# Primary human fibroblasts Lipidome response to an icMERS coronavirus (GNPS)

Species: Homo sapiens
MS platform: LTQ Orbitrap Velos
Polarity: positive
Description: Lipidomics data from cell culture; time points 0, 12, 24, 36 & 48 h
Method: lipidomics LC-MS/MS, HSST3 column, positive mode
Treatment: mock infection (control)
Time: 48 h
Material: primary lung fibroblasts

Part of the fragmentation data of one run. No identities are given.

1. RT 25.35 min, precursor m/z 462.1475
97.065 : 265
106.900 : 303
109.101 : 318
123.080 : 702
123.117 : 365
137.095 : 266
178.001 : 203
296.016 : 225
341.015 : 293
347.271 : 241
359.028 : 1000
366.700 : 236
382.650 : 200
424.841 : 265
429.089 : 271
443.353 : 195
444.332 : 229
444.385 : 740

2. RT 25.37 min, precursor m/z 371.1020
98.096 : 46
106.086 : 59
123.116 : 45
135.080 : 71
138.128 : 92
149.045 : 67
217.122 : 51
266.999 : 126
281.051 : 74
284.332 : 80
285.009 : 1000
296.330 : 204
297.334 : 47
299.061 : 119
315.159 : 217
342.361 : 62
352.390 : 69
355.069 : 133

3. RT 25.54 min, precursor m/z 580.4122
376.364 : 24
478.454 : 26
496.474 : 1000
497.346 : 35
524.475 : 226
525.293 : 238
562.549 : 54

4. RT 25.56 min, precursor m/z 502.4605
140.150 : 45
221.122 : 37
251.082 : 39
277.230 : 34
281.079 : 134
341.117 : 45
363.344 : 390
377.220 : 413
389.467 : 95
390.375 : 1000
415.129 : 71
417.311 : 35
442.339 : 56
444.519 : 45
467.410 : 52
484.488 : 230
485.399 : 612
493.831 : 65

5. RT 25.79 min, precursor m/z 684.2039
149.045 : 464
167.055 : 159
184.073 : 63
221.084 : 380
223.063 : 52
225.043 : 437
239.095 : 238
266.999 : 41
281.051 : 120
285.010 : 396
299.062 : 225
324.987 : 88
341.018 : 449
342.997 : 41
355.070 : 250
359.029 : 1000
400.985 : 119
418.995 : 104

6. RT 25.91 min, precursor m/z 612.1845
149.045 : 238
167.055 : 79
221.084 : 264
222.085 : 85
223.080 : 109
239.095 : 188
281.051 : 87
285.010 : 245
286.010 : 110
287.007 : 209
299.062 : 191
301.059 : 130
355.070 : 586
356.070 : 367
357.067 : 1000
402.982 : 139
417.035 : 121
420.994 : 80

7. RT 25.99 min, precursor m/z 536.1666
147.066 : 22
149.045 : 483
167.055 : 157
221.084 : 93
223.063 : 98
225.043 : 32
239.095 : 64
281.051 : 560
299.062 : 1000
326.966 : 50
341.018 : 86
344.976 : 203
355.070 : 22
359.029 : 152
415.037 : 448
503.107 : 29

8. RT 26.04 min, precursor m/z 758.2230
149.045 : 260
167.055 : 79
184.073 : 1000
221.084 : 204
225.043 : 143
239.095 : 134
281.051 : 335
285.010 : 41
295.103 : 25
299.062 : 603
341.018 : 174
344.976 : 55
355.069 : 293
359.028 : 362
415.036 : 334
429.088 : 184
475.003 : 31
503.108 : 75

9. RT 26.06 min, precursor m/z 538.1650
149.045 : 647
151.041 : 156
167.055 : 183
184.073 : 248
223.065 : 109
281.051 : 471
282.052 : 202
283.048 : 556
299.062 : 803
300.062 : 374
301.059 : 968
343.016 : 111
346.974 : 140
361.026 : 223
415.036 : 133
416.036 : 151
417.035 : 1000
505.105 : 264

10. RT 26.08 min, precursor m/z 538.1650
281.105 : 72
282.100 : 38
283.087 : 107
504.134 : 26
505.194 : 303
519.580 : 36
520.668 : 221
521.290 : 1000
522.188 : 23

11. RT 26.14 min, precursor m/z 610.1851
149.045 : 153
167.056 : 50
221.084 : 239
225.043 : 27
239.095 : 156
266.999 : 29
281.051 : 119
285.010 : 285
299.062 : 211
310.282 : 27
344.976 : 57
355.070 : 1000
400.985 : 105
415.036 : 99
418.995 : 75
489.055 : 21

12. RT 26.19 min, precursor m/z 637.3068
337.024 : 64
393.086 : 157
469.117 : 47
525.180 : 375
581.242 : 1000
637.304 : 131

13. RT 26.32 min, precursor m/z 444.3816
215.981 : 74
311.353 : 178
325.353 : 425
328.253 : 98
332.406 : 112
356.329 : 106
359.141 : 89
367.377 : 103
371.361 : 109
374.448 : 84
381.368 : 81
384.238 : 77
386.271 : 77
408.371 : 94
409.438 : 165
426.364 : 929
427.308 : 1000
429.189 : 112

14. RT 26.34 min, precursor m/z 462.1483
106.899 : 299
111.116 : 268
123.080 : 521
123.117 : 315
136.046 : 174
149.044 : 264
243.157 : 252
258.831 : 237
259.169 : 305
261.148 : 951
322.287 : 204
341.020 : 595
342.286 : 192
359.028 : 1000
385.459 : 193
389.147 : 243
415.317 : 208
444.383 : 433

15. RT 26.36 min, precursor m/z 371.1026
109.102 : 47
123.118 : 37
135.081 : 41
149.045 : 48
149.060 : 38
217.122 : 164
245.155 : 41
266.999 : 130
268.976 : 52
281.052 : 40
285.009 : 1000
299.060 : 62
310.310 : 48
315.158 : 101
342.364 : 484
343.365 : 47
352.394 : 37
355.070 : 610

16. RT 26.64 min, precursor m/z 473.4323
211.173 : 63
270.837 : 70
333.378 : 68
335.295 : 72
355.326 : 68
385.228 : 93
389.368 : 143
411.417 : 84
413.277 : 164
415.487 : 149
417.318 : 320
427.453 : 88
437.483 : 160
438.443 : 90
441.358 : 119
455.379 : 1000
456.332 : 549
465.142 : 70

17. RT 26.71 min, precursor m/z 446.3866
149.045 : 301
176.992 : 168
297.278 : 619
342.018 : 520
342.931 : 93
345.238 : 162
346.246 : 358
359.029 : 283
360.030 : 1000
360.900 : 83
428.323 : 136

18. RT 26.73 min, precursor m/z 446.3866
342.125 : 43
346.371 : 44
428.340 : 86
429.253 : 195
430.146 : 1000
431.187 : 34

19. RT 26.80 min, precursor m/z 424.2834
236.257 : 56
237.145 : 1000
238.110 : 34
264.163 : 26
265.185 : 102
266.209 : 336
267.201 : 23
282.244 : 83
310.259 : 92
326.398 : 49
364.360 : 64
366.319 : 35
368.367 : 26
388.299 : 102
396.401 : 25
406.363 : 630
407.370 : 322
422.348 : 177

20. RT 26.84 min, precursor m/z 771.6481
510.542 : 140
563.579 : 138
565.427 : 184
644.592 : 175
651.679 : 140
659.564 : 145
671.379 : 132
686.335 : 209
687.148 : 155
695.632 : 132
710.546 : 198
711.781 : 442
712.682 : 241
713.666 : 494
728.551 : 293
735.724 : 184
753.682 : 1000
754.601 : 453

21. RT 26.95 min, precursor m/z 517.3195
285.165 : 103
327.395 : 192
355.405 : 143
367.353 : 87
373.861 : 128
377.397 : 388
391.319 : 262
429.407 : 109
443.424 : 215
457.409 : 278
459.552 : 174
461.448 : 272
473.531 : 153
476.502 : 81
498.711 : 120
499.511 : 1000
500.543 : 198
511.843 : 99

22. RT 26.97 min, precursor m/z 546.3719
403.283 : 33
410.994 : 30
441.472 : 41
455.474 : 52
459.408 : 89
461.367 : 50
469.407 : 34
483.546 : 42
486.230 : 62
487.488 : 82
488.585 : 34
493.549 : 29
508.346 : 33
510.860 : 38
511.582 : 65
527.612 : 85
528.511 : 270
529.510 : 1000

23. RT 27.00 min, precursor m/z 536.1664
147.066 : 21
149.045 : 502
167.055 : 155
221.084 : 102
223.063 : 94
225.043 : 34
239.095 : 68
281.051 : 566
299.062 : 1000
326.965 : 40
341.018 : 78
344.976 : 220
355.069 : 25
359.029 : 171
415.036 : 482
503.107 : 29

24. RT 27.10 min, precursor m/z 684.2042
149.045 : 456
167.055 : 136
221.084 : 346
223.063 : 47
225.043 : 412
239.094 : 219
266.999 : 37
281.051 : 132
285.010 : 376
299.061 : 201
324.987 : 81
341.018 : 462
342.995 : 34
355.070 : 297
359.029 : 1000
400.984 : 111
418.995 : 91
429.088 : 54

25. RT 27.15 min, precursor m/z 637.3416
165.031 : 162
229.099 : 28
239.083 : 23
241.062 : 77
297.125 : 126
337.024 : 22
353.188 : 1000
393.087 : 56
525.160 : 68
525.224 : 225
581.286 : 922
637.344 : 936

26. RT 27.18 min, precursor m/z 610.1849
149.045 : 151
167.056 : 48
221.084 : 231
225.043 : 24
239.095 : 168
266.999 : 31
281.051 : 119
285.010 : 275
299.062 : 212
344.977 : 43
355.070 : 1000
400.985 : 101
415.037 : 99
418.996 : 78
489.055 : 22

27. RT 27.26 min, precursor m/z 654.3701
312.129 : 25
368.280 : 52
385.370 : 25
542.382 : 30
580.612 : 24
582.502 : 38
594.613 : 34
595.542 : 83
596.534 : 50
597.491 : 217
598.407 : 869
599.350 : 37
607.292 : 23
610.512 : 32
622.660 : 35
636.299 : 161
637.533 : 1000
645.696 : 70

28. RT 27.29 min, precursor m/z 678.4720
184.024 : 1000
227.237 : 209
374.223 : 30
394.360 : 25
593.290 : 29
617.660 : 36
618.566 : 50
620.368 : 60
642.658 : 30
660.556 : 127
661.568 : 663
662.395 : 25
669.980 : 319
670.605 : 51

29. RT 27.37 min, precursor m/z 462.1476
106.900 : 257
109.101 : 395
111.081 : 227
123.119 : 215
130.036 : 224
171.218 : 244
223.875 : 206
321.180 : 236
338.706 : 216
341.017 : 239
359.027 : 1000
429.091 : 262
443.738 : 220
444.387 : 415

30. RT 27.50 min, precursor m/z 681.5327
102.068 : 44
117.091 : 104
124.080 : 37
131.070 : 51
133.086 : 571
133.137 : 28
177.112 : 175
184.073 : 240
221.138 : 44
509.277 : 33
510.368 : 234
563.726 : 37
594.426 : 1000
630.677 : 41
681.529 : 69

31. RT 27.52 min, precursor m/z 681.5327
251.813 : 27
273.848 : 28
385.381 : 25
400.129 : 29
546.766 : 80
547.505 : 43
594.500 : 1000
595.547 : 33
607.190 : 28
621.488 : 35
623.636 : 50
629.068 : 39
629.707 : 26
651.343 : 72
663.457 : 116
664.427 : 77
673.032 : 368
673.668 : 182

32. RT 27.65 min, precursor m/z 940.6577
199.142 : 400
227.174 : 976
331.292 : 37
340.050 : 59
359.404 : 50
487.423 : 46
503.571 : 40
531.482 : 32
538.221 : 32
566.241 : 1000
567.256 : 152
584.332 : 55
853.852 : 61
856.668 : 74
880.717 : 31
904.643 : 30
922.542 : 105
923.771 : 442

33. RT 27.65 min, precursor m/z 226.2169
100.112 : 140
111.092 : 7
122.096 : 5
123.117 : 37
141.127 : 43
142.123 : 5
143.118 : 6
150.128 : 22
155.118 : 7
166.084 : 6
166.159 : 14
167.154 : 124
168.175 : 7
169.133 : 6
208.169 : 7
226.217 : 1000

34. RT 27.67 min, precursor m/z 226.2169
86.088 : 215
122.058 : 67
123.085 : 34
127.100 : 60
136.048 : 35
141.057 : 162
150.107 : 226
155.170 : 43
166.184 : 543
167.184 : 1000
173.118 : 42
180.021 : 64
183.181 : 35
193.180 : 49
194.176 : 45
208.091 : 734
209.150 : 288
210.071 : 48

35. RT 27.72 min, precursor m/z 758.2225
149.045 : 262
167.055 : 88
184.073 : 1000
221.084 : 174
225.043 : 141
239.095 : 121
281.051 : 311
285.009 : 48
295.103 : 39
299.062 : 520
341.018 : 176
344.976 : 57
355.070 : 292
359.029 : 324
415.036 : 324
429.089 : 177
475.004 : 31
503.106 : 69

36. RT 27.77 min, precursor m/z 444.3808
188.226 : 122
223.152 : 105
311.331 : 260
318.200 : 401
325.366 : 89
354.913 : 93
359.140 : 157
381.261 : 84
383.676 : 103
384.378 : 222
387.477 : 88
388.398 : 241
400.253 : 106
409.383 : 102
426.461 : 1000
427.406 : 720
429.232 : 348
435.805 : 117

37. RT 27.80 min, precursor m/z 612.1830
133.086 : 64
149.045 : 144
221.084 : 218
223.081 : 89
239.095 : 136
281.051 : 83
283.048 : 68
285.009 : 106
287.006 : 99
299.061 : 142
300.062 : 75
301.058 : 90
355.070 : 638
356.070 : 374
357.067 : 1000
402.983 : 75
417.035 : 125
420.993 : 63

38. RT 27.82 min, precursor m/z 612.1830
221.101 : 57
223.113 : 29
269.074 : 22
281.201 : 34
282.174 : 21
283.106 : 50
355.115 : 507
356.111 : 355
357.129 : 1000
371.214 : 57
373.261 : 63
527.421 : 26
579.224 : 118
593.552 : 33
594.634 : 82
595.670 : 917

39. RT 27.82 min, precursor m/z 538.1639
149.045 : 595
151.041 : 184
167.055 : 198
221.084 : 128
223.065 : 118
281.051 : 473
282.051 : 214
283.048 : 550
299.062 : 864
300.062 : 392
301.059 : 985
343.015 : 85
346.974 : 146
361.026 : 224
415.036 : 124
416.037 : 163
417.035 : 1000
505.106 : 248

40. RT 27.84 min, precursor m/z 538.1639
281.064 : 77
282.087 : 32
283.111 : 116
505.229 : 326
521.185 : 1000

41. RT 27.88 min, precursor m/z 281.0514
123.101 : 107
151.172 : 64
153.128 : 49
169.200 : 113
179.221 : 113
181.226 : 46
183.230 : 61
203.121 : 44
205.242 : 41
207.200 : 136
221.179 : 140
223.252 : 110
224.996 : 298
238.103 : 43
253.320 : 71
262.176 : 87
263.267 : 1000
264.175 : 78

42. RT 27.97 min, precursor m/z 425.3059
211.094 : 137
267.197 : 439
303.269 : 31
313.177 : 33
321.271 : 158
323.274 : 1000
325.298 : 46
341.418 : 33
351.297 : 70
365.303 : 93
367.345 : 30
369.279 : 346
381.395 : 347
389.360 : 56
397.459 : 131
406.736 : 39
407.391 : 448
408.405 : 87

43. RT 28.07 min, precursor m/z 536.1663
147.066 : 22
149.045 : 501
167.056 : 148
221.084 : 107
223.064 : 104
225.043 : 38
239.095 : 67
281.051 : 576
299.062 : 1000
326.966 : 38
341.018 : 75
344.977 : 219
355.070 : 21
359.029 : 164
415.037 : 441
503.108 : 27

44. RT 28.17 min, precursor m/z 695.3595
184.102 : 130
449.013 : 136
506.276 : 115
537.418 : 156
579.490 : 118
593.548 : 278
597.625 : 188
619.696 : 176
632.750 : 144
635.403 : 421
636.422 : 175
637.509 : 606
639.537 : 699
659.778 : 165
663.791 : 187
665.556 : 110
677.450 : 1000
678.668 : 321

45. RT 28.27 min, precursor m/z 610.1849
149.045 : 450
167.055 : 146
221.084 : 480
225.042 : 63
239.095 : 330
266.999 : 91
268.978 : 35
281.051 : 264
285.009 : 1000
299.062 : 497
326.965 : 28
339.038 : 32
344.976 : 152
355.070 : 951
359.029 : 26
400.985 : 230
415.036 : 77
418.995 : 164

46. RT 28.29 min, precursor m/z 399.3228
98.984 : 142
101.060 : 368
101.096 : 158
109.101 : 89
111.044 : 710
129.055 : 575
143.010 : 226
149.096 : 427
195.098 : 84
199.073 : 1000
213.054 : 145
267.119 : 130
287.129 : 95
299.161 : 203
315.158 : 189
343.186 : 88
371.221 : 142
381.318 : 163

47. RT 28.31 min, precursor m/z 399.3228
129.051 : 119
149.119 : 38
199.061 : 113
255.186 : 1000
267.194 : 50
269.338 : 36
273.209 : 259
299.158 : 891
311.358 : 142
339.272 : 72
341.262 : 32
343.328 : 130
353.389 : 45
363.350 : 44
371.249 : 53
380.427 : 33
381.430 : 308
382.336 : 179

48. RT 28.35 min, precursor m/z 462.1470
402.347 : 25
443.486 : 53
444.507 : 128
445.213 : 1000

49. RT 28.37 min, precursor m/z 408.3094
136.098 : 57
220.239 : 124
221.243 : 355
222.228 : 139
249.168 : 225
250.187 : 421
266.163 : 339
294.237 : 82
334.416 : 88
348.305 : 90
349.236 : 93
350.399 : 95
352.339 : 58
361.669 : 63
362.449 : 332
363.269 : 82
390.431 : 1000
391.386 : 527

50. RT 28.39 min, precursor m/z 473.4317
195.227 : 63
244.296 : 60
267.265 : 63
356.379 : 47
361.259 : 81
397.483 : 45
399.358 : 65
413.386 : 144
414.854 : 46
417.391 : 1000
418.416 : 78
427.383 : 69
429.479 : 45
437.744 : 114
441.344 : 116
455.414 : 641
456.398 : 461
457.441 : 45

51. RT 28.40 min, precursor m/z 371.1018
133.086 : 48
149.045 : 504
150.044 : 56
151.041 : 248
167.055 : 130
169.052 : 63
266.999 : 86
268.978 : 43
281.050 : 60
283.048 : 167
285.009 : 1000
299.062 : 125
301.059 : 288
310.311 : 140
352.394 : 365
353.272 : 47
353.396 : 92
355.070 : 555

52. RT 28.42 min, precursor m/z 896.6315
95.086 : 21
99.044 : 33
111.044 : 27
171.138 : 97
199.169 : 992
207.998 : 48
227.200 : 1000
255.232 : 122

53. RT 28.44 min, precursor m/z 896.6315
199.158 : 548
227.182 : 1000
255.273 : 160
359.262 : 35
418.349 : 30
487.566 : 60
503.536 : 30
681.719 : 30
689.807 : 82
710.577 : 33
711.771 : 208
794.131 : 37
809.781 : 234
810.682 : 43
811.607 : 82
838.688 : 38
878.978 : 155
879.885 : 558

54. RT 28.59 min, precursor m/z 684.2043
149.045 : 277
167.055 : 76
221.084 : 314
223.063 : 55
225.043 : 268
239.095 : 213
281.051 : 102
285.009 : 202
295.103 : 28
299.062 : 164
341.018 : 481
355.070 : 564
359.028 : 1000
400.985 : 96
415.037 : 26
418.995 : 61
429.089 : 338
475.003 : 60

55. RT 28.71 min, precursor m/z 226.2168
86.124 : 213
136.131 : 27
138.152 : 41
141.173 : 219
142.104 : 26
150.163 : 240
154.136 : 31
156.160 : 28
165.039 : 25
166.208 : 388
167.173 : 1000
168.203 : 54
190.128 : 23
191.230 : 133
208.200 : 982
209.179 : 482
210.089 : 26

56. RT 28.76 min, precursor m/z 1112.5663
275.274 : 136
309.346 : 1000
441.470 : 316
577.509 : 193
600.708 : 285
762.771 : 326
843.437 : 197
848.442 : 139
945.894 : 183
962.969 : 436
984.784 : 189
1005.438 : 177
1023.922 : 156
1053.174 : 496
1055.799 : 144
1060.941 : 193
1076.558 : 341
1096.239 : 697

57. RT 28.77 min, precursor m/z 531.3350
181.085 : 30
226.755 : 34
264.914 : 82
281.825 : 26
309.160 : 202
345.124 : 29
370.421 : 28
377.300 : 73
418.290 : 37
419.191 : 49
426.123 : 27
441.254 : 61
443.229 : 57
446.360 : 117
448.075 : 26
457.257 : 35
475.260 : 1000
513.566 : 31

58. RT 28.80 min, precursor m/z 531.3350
371.221 : 22
381.354 : 22
401.366 : 27
419.368 : 26
441.446 : 49
443.517 : 25
446.316 : 159
457.316 : 21
467.841 : 23
471.396 : 72
473.256 : 79
475.335 : 1000
476.230 : 27
496.276 : 27
499.385 : 25
512.713 : 77
513.548 : 182
514.510 : 50

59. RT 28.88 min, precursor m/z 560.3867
266.177 : 75
448.544 : 204
473.428 : 257
476.268 : 79
485.522 : 76
487.489 : 84
497.181 : 163
500.284 : 154
502.362 : 225
503.328 : 77
516.316 : 157
524.500 : 128
525.430 : 107
528.854 : 70
541.785 : 489
542.592 : 758
543.531 : 1000
551.680 : 430

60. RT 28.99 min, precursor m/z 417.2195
305.166 : 42
319.120 : 75
361.228 : 1000
362.170 : 34
363.303 : 134
375.230 : 99
398.771 : 22
399.430 : 80

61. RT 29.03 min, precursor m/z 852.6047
199.143 : 625
227.177 : 1000
227.971 : 52
331.369 : 24
459.434 : 46
487.500 : 33
503.455 : 28
667.732 : 36
765.643 : 219
766.516 : 28
792.726 : 35
793.733 : 24
820.901 : 21
834.667 : 97
835.740 : 516

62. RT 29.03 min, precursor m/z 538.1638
149.045 : 598
151.041 : 159
167.055 : 181
221.084 : 92
223.065 : 108
281.051 : 429
282.052 : 191
283.048 : 529
299.062 : 836
300.062 : 360
301.059 : 972
343.016 : 94
346.974 : 143
361.026 : 202
415.036 : 144
416.037 : 144
417.035 : 1000
505.106 : 206

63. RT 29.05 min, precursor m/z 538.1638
281.016 : 75
282.038 : 50
283.031 : 101
504.505 : 31
505.169 : 330
519.535 : 36
520.549 : 114
521.210 : 1000
522.063 : 29

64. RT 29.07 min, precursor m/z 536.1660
147.066 : 20
149.045 : 489
167.056 : 159
221.084 : 97
223.064 : 100
225.043 : 33
239.095 : 65
281.051 : 562
299.062 : 1000
326.966 : 49
341.018 : 84
344.976 : 209
355.070 : 25
359.029 : 164
415.037 : 426
503.107 : 29

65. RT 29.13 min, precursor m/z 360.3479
109.147 : 39
111.081 : 39
115.052 : 703
123.072 : 42
125.166 : 44
137.170 : 56
155.163 : 38
191.165 : 89
192.170 : 40
263.103 : 64
304.112 : 55
305.105 : 1000
307.152 : 120
315.116 : 41
319.183 : 39
325.249 : 56
342.279 : 204
343.215 : 376

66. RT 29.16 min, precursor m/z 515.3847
383.230 : 76
385.370 : 159
389.269 : 120
397.231 : 83
403.359 : 84
427.378 : 157
430.248 : 87
441.357 : 83
455.287 : 313
457.356 : 227
459.372 : 299
469.473 : 98
473.321 : 120
479.423 : 126
485.259 : 89
497.418 : 1000
498.466 : 527
506.482 : 94

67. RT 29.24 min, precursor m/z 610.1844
149.045 : 167
167.055 : 50
221.084 : 244
225.043 : 29
239.095 : 169
266.999 : 30
281.051 : 123
285.009 : 284
299.062 : 225
306.181 : 37
307.189 : 40
344.976 : 54
355.070 : 1000
373.081 : 23
400.984 : 101
415.036 : 100
418.995 : 82
526.363 : 35

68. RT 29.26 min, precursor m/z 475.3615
109.101 : 42
123.116 : 22
139.075 : 23
149.133 : 21
151.148 : 43
167.143 : 24
195.138 : 593
196.141 : 391
306.097 : 56
307.100 : 48
332.194 : 25
361.157 : 45
362.160 : 275
363.162 : 465
365.180 : 26
418.222 : 299
419.226 : 1000
475.361 : 44

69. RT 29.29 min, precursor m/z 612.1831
149.045 : 239
221.084 : 296
223.081 : 116
239.095 : 184
241.092 : 87
281.052 : 110
283.048 : 92
285.010 : 276
286.010 : 107
287.007 : 214
299.062 : 186
301.059 : 162
355.070 : 625
356.071 : 376
357.068 : 1000
402.983 : 139
417.035 : 144
420.993 : 90

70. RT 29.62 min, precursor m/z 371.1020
95.085 : 31
123.042 : 34
133.086 : 39
149.044 : 79
261.766 : 25
266.999 : 81
268.975 : 38
281.052 : 38
285.009 : 1000
299.063 : 67
301.058 : 27
310.311 : 29
332.684 : 23
340.356 : 35
342.362 : 47
352.393 : 97
353.280 : 24
355.070 : 514

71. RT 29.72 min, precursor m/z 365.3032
113.102 : 41
151.177 : 50
179.156 : 47
225.167 : 44
267.194 : 55
277.268 : 96
291.200 : 45
297.178 : 712
307.346 : 187
309.290 : 60
313.292 : 62
329.290 : 141
330.399 : 46
333.338 : 788
333.992 : 41
346.289 : 64
347.316 : 1000
348.313 : 59

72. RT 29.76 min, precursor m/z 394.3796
244.150 : 41
263.266 : 76
264.203 : 40
281.280 : 43
283.987 : 63
307.369 : 48
309.135 : 65
322.279 : 53
331.220 : 51
335.257 : 140
336.402 : 102
337.264 : 79
338.379 : 97
349.398 : 55
350.206 : 44
359.285 : 71
376.465 : 1000
377.374 : 767

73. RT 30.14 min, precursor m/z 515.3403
347.141 : 46
385.192 : 36
403.204 : 231
441.255 : 344
459.266 : 1000
497.318 : 34

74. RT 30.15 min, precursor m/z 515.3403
441.386 : 224
455.235 : 23
459.339 : 1000
460.204 : 26
497.414 : 130
498.511 : 32
